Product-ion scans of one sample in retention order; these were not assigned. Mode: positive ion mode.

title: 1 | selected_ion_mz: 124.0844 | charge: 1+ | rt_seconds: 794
m/z             интенсивность %
===============================
42.011          100
43.014          7
62.904          8
83.034          24
95.032          5
122.069         12

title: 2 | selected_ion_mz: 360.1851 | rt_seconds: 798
m/z             интенсивность %
===============================
46.042          7
77.012          7
105.006         83
106.009         4
163.049         100
164.053         11

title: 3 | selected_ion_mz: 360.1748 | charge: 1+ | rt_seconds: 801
m/z             интенсивность %
===============================
46.041          5
77.013          6
105.007         81
106.010         7
163.049         100
164.052         12

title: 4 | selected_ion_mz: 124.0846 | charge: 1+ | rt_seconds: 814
m/z             интенсивность %
===============================
42.011          100
43.015          5
62.904          11
64.903          6
66.009          5
83.035          17
107.034         6
109.045         4
122.069         11

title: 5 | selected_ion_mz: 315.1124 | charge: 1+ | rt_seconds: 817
m/z             интенсивность %
===============================
77.012          10
91.028          5
105.007         70
106.010         4
149.033         100
150.036         6
256.245         4

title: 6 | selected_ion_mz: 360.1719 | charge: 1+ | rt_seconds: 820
m/z             интенсивность %
===============================
46.042          5
77.013          5
105.007         80
106.010         4
163.049         100
164.053         11

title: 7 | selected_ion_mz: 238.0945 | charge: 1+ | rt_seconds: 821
m/z             интенсивность %
===============================
89.013          13
115.026         8
124.988         100
126.984         19
128.034         9
179.037         17
181.034         12
207.033         17
220.066         18
222.060         8

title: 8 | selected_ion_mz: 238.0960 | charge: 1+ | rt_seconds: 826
m/z             интенсивность %
===============================
89.012          9
124.988         100
125.991         20
126.986         25
128.037         8
179.036         36
181.035         8
207.033         17
209.029         12
220.064         22

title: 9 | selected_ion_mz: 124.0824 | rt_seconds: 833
m/z             интенсивность %
===============================
42.011          100
64.902          5
83.034          16
122.068         10

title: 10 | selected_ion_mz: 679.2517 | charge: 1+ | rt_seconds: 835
m/z             интенсивность %
===============================
337.090         52
338.094         11
365.125         100
366.127         20

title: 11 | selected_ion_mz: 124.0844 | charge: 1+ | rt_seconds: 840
m/z             интенсивность %
===============================
42.011          100
43.014          5
62.904          6
83.035          24
95.034          4
122.069         8

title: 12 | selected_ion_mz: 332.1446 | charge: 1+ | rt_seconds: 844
m/z             интенсивность %
===============================
77.012          5
105.007         52
106.010         4
149.033         100
150.037         11

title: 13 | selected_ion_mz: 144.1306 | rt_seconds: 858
m/z             интенсивность %
===============================
62.904          100
64.902          31
71.023          5
88.049          69
103.929         15
105.928         9
121.939         31
123.937         10
131.934         51
133.932         10

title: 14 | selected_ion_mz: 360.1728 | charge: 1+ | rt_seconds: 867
m/z             интенсивность %
===============================
46.042          21
77.012          4
105.006         71
106.009         3
158.937         3
163.049         100
164.052         8

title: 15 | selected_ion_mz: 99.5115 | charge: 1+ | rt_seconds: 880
m/z             интенсивность %
===============================
57.910          80
59.906          37
78.973          55
78.992          20
79.971          19
83.971          20
87.978          100
88.975          27
96.983          36
97.975          17

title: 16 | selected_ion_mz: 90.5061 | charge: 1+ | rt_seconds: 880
m/z             интенсивность %
===============================
57.910          100
59.905          39
65.967          5
74.971          4
78.973          13
83.912          4
83.971          6
84.918          5
87.978          20
88.976          7

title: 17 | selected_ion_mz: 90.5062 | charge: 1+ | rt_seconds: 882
m/z             интенсивность %
===============================
57.910          100
59.905          37
61.903          6
65.967          8
74.971          8
78.973          13
79.971          7
84.919          7
87.978          29
88.975          8

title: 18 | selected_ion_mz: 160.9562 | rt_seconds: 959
m/z             интенсивность %
===============================
55.910          76
56.918          12
71.903          29
72.911          100
89.913          25
96.934          13
114.946         13
117.908         30
124.941         17
128.923         14

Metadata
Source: Mus musculus
Instrument: impact II
Preparation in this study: 10 mg tissue extracted with acetonitrile:methanol:water 2:2:1, dried, resuspended in acetonitrile-water 1:1; RP C18 UHPLC (BEH C18) on Bruker Impact II QTOF, positive mode.
Method: reversed-phase C18, positive mode, Impact II QTOF
Project: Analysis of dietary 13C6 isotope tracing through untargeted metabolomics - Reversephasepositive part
